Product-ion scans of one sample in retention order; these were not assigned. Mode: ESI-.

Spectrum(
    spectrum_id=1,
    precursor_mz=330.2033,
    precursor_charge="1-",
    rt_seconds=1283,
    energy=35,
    mass=[229.233, 268.255, 286.210, 300.217, 312.171],
    rel_int=[68, 17, 1000, 38, 16]
)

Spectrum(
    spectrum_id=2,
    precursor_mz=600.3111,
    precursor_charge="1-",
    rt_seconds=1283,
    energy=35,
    mass=[258.150, 381.242, 582.332],
    rel_int=[21, 40, 1000]
)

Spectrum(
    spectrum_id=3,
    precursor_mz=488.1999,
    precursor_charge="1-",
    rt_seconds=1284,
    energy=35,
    mass=[242.022, 284.208, 314.299, 355.292, 425.379, 426.448, 435.207, 443.365, 444.404, 452.318, 453.292, 469.450, 470.298, 471.313],
    rel_int=[39, 37, 133, 64, 38, 40, 179, 110, 118, 210, 562, 338, 1000, 368]
)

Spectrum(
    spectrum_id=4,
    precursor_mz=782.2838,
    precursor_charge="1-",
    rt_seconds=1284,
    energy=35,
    mass=[278.106, 295.233, 442.890, 503.296, 527.131, 534.557, 569.554, 586.343, 607.261, 607.986, 619.399, 694.680, 763.633, 764.540],
    rel_int=[1000, 38, 106, 99, 49, 44, 41, 127, 39, 47, 62, 49, 183, 257]
)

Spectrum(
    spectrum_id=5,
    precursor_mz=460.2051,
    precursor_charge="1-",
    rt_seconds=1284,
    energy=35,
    mass=[242.075, 313.182, 330.271, 331.150, 397.269, 412.363, 415.192, 416.297, 424.300, 425.352, 429.334, 430.375, 441.456, 442.263],
    rel_int=[33, 20, 27, 28, 45, 111, 113, 42, 40, 35, 72, 57, 256, 1000]
)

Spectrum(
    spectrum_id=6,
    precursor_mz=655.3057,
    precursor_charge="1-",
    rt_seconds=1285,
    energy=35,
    mass=[441.382, 503.351, 521.286, 637.342],
    rel_int=[53, 37, 74, 1000]
)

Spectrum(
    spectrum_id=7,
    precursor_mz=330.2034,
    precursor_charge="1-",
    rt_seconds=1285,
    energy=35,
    mass=[229.268, 243.222, 268.242, 286.226, 300.312, 312.233],
    rel_int=[71, 11, 11, 1000, 33, 18]
)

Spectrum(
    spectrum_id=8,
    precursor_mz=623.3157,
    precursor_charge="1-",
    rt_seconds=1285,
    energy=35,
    mass=[339.275, 340.388, 424.424, 450.465, 468.413, 475.267, 486.466, 493.453, 494.334, 561.418, 579.317, 587.426, 604.473, 605.405],
    rel_int=[21, 20, 21, 30, 389, 25, 29, 66, 72, 51, 21, 18, 61, 1000]
)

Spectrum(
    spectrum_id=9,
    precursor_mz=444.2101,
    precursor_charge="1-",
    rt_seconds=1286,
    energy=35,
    mass=[199.105, 201.106, 217.153, 224.219, 315.179, 328.246, 356.312, 399.294, 400.329, 413.316, 414.438, 425.251, 426.286, 427.262],
    rel_int=[1000, 97, 103, 151, 160, 442, 104, 583, 201, 581, 399, 394, 691, 250]
)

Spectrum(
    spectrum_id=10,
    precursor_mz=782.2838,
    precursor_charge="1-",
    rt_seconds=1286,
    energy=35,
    mass=[260.104, 278.167, 343.194, 586.399, 649.498, 734.418, 737.583, 738.488, 746.064, 751.522, 752.569, 763.488, 764.468, 765.410],
    rel_int=[75, 244, 161, 581, 84, 79, 124, 84, 122, 182, 111, 473, 1000, 77]
)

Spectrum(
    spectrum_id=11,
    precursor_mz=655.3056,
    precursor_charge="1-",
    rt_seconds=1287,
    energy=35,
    mass=[441.393, 503.303, 521.344, 637.336],
    rel_int=[54, 32, 78, 1000]
)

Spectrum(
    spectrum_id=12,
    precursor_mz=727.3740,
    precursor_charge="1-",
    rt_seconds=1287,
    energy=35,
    mass=[509.474, 535.421, 553.424, 571.473, 665.434, 683.462, 709.400, 710.404],
    rel_int=[11, 28, 28, 32, 497, 355, 1000, 11]
)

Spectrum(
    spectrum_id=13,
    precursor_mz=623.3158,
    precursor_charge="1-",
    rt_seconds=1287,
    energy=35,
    mass=[339.302, 340.271, 378.320, 450.260, 468.317, 475.288, 486.315, 493.330, 494.345, 561.518, 579.341, 587.202, 604.510, 605.338],
    rel_int=[27, 27, 19, 38, 375, 30, 24, 70, 85, 44, 18, 21, 94, 1000]
)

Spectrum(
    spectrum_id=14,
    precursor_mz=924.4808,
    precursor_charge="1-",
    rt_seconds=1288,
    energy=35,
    mass=[637.510, 862.512, 880.495, 906.437],
    rel_int=[30, 52, 1000, 47]
)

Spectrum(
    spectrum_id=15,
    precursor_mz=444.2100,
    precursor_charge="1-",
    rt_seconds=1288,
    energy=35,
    mass=[127.885, 199.122, 217.055, 224.053, 226.127, 315.319, 328.174, 399.262, 400.340, 413.334, 414.387, 425.173, 426.227, 427.228],
    rel_int=[118, 1000, 73, 148, 75, 62, 104, 225, 176, 164, 182, 158, 494, 306]
)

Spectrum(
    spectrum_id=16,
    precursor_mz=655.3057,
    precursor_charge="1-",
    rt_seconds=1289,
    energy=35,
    mass=[441.418, 503.295, 521.262, 637.356],
    rel_int=[54, 23, 78, 1000]
)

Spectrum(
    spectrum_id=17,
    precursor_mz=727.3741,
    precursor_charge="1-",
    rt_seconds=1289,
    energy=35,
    mass=[509.418, 535.445, 553.386, 571.421, 665.415, 683.435, 709.354],
    rel_int=[12, 28, 22, 41, 511, 375, 1000]
)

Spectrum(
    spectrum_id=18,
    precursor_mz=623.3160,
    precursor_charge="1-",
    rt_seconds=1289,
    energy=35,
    mass=[339.282, 340.402, 378.338, 450.388, 468.391, 475.352, 486.352, 493.310, 494.420, 561.514, 579.346, 604.479, 605.404, 606.421],
    rel_int=[30, 21, 18, 29, 356, 36, 37, 88, 76, 56, 17, 86, 1000, 18]
)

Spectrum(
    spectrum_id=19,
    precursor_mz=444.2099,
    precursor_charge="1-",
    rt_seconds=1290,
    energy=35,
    mass=[127.945, 199.027, 217.129, 224.111, 226.126, 315.291, 328.264, 399.285, 400.364, 413.322, 414.306, 425.251, 426.273, 427.290],
    rel_int=[68, 1000, 55, 92, 74, 85, 70, 285, 203, 138, 138, 208, 374, 293]
)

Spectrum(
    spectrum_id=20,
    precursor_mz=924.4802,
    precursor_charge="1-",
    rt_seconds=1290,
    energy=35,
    mass=[637.502, 862.510, 880.485, 906.478],
    rel_int=[30, 41, 1000, 32]
)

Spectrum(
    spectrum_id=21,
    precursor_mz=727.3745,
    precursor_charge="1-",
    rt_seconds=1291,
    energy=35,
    mass=[509.405, 535.363, 553.376, 571.355, 665.407, 683.442, 708.683, 709.413],
    rel_int=[11, 25, 32, 36, 527, 370, 88, 1000]
)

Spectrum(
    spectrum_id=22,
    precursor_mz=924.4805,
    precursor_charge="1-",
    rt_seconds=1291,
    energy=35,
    mass=[637.447, 862.525, 880.489, 906.426],
    rel_int=[29, 51, 1000, 34]
)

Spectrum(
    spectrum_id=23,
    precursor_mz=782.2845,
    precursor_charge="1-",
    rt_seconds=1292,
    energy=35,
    mass=[278.149, 325.196, 343.235, 586.425, 605.761, 606.417, 734.468, 737.396, 738.313, 745.297, 746.392, 752.558, 763.376, 764.338],
    rel_int=[252, 53, 131, 416, 55, 58, 59, 58, 105, 106, 134, 171, 301, 1000]
)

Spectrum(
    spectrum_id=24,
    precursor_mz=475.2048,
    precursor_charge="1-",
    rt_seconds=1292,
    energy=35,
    mass=[229.169, 284.222, 328.239, 345.232, 346.331, 401.281, 413.207, 430.277, 431.340, 439.202, 444.351, 445.358, 456.243, 457.225],
    rel_int=[25, 30, 42, 42, 121, 22, 58, 49, 159, 40, 36, 45, 71, 1000]
)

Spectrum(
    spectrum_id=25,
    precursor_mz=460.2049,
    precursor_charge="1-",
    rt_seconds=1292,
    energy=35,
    mass=[242.186, 313.262, 330.335, 331.285, 345.312, 412.355, 415.298, 416.394, 424.357, 425.200, 429.274, 430.295, 441.459, 442.278],
    rel_int=[73, 28, 21, 20, 40, 85, 106, 38, 56, 21, 95, 53, 254, 1000]
)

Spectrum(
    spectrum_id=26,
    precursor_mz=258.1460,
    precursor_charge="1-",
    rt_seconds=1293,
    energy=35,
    mass=[126.978, 130.081, 143.125, 196.101, 197.094, 214.201, 222.160, 240.209, 241.121],
    rel_int=[45, 1000, 17, 124, 271, 80, 16, 118, 386]
)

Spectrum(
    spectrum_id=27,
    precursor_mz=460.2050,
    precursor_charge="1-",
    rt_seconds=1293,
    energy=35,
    mass=[242.068, 313.168, 331.242, 345.252, 412.325, 415.327, 416.321, 424.207, 425.320, 429.329, 430.319, 441.425, 442.307, 443.270],
    rel_int=[71, 19, 29, 44, 93, 56, 39, 48, 19, 47, 49, 215, 1000, 28]
)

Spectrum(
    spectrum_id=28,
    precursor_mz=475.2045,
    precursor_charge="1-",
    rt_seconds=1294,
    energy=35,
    mass=[228.992, 284.278, 328.209, 345.283, 346.289, 401.293, 413.308, 430.327, 431.361, 439.207, 444.336, 445.400, 456.228, 457.271],
    rel_int=[20, 20, 35, 54, 120, 24, 86, 62, 148, 31, 42, 56, 74, 1000]
)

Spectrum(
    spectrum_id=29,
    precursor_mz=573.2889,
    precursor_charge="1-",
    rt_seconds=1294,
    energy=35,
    mass=[217.017, 323.227, 328.096, 437.157, 438.179, 511.236, 528.464, 529.346, 537.219, 538.413, 542.419, 554.463, 555.335, 556.323],
    rel_int=[15, 23, 40, 72, 21, 60, 29, 42, 13, 20, 18, 128, 1000, 33]
)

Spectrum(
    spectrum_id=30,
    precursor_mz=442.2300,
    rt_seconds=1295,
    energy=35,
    mass=[195.238, 224.114, 234.205, 242.143, 252.116, 283.297, 327.325, 341.325, 355.420, 380.332, 398.253, 412.381, 423.086, 424.332],
    rel_int=[26, 16, 23, 45, 30, 23, 56, 120, 24, 56, 1000, 402, 20, 132]
)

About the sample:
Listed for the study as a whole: food metagenome, blank sample
Instrument: LTQ-FT (Thermo Fisher Scientific)
This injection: organism: food metagenome; food: Natto
Project: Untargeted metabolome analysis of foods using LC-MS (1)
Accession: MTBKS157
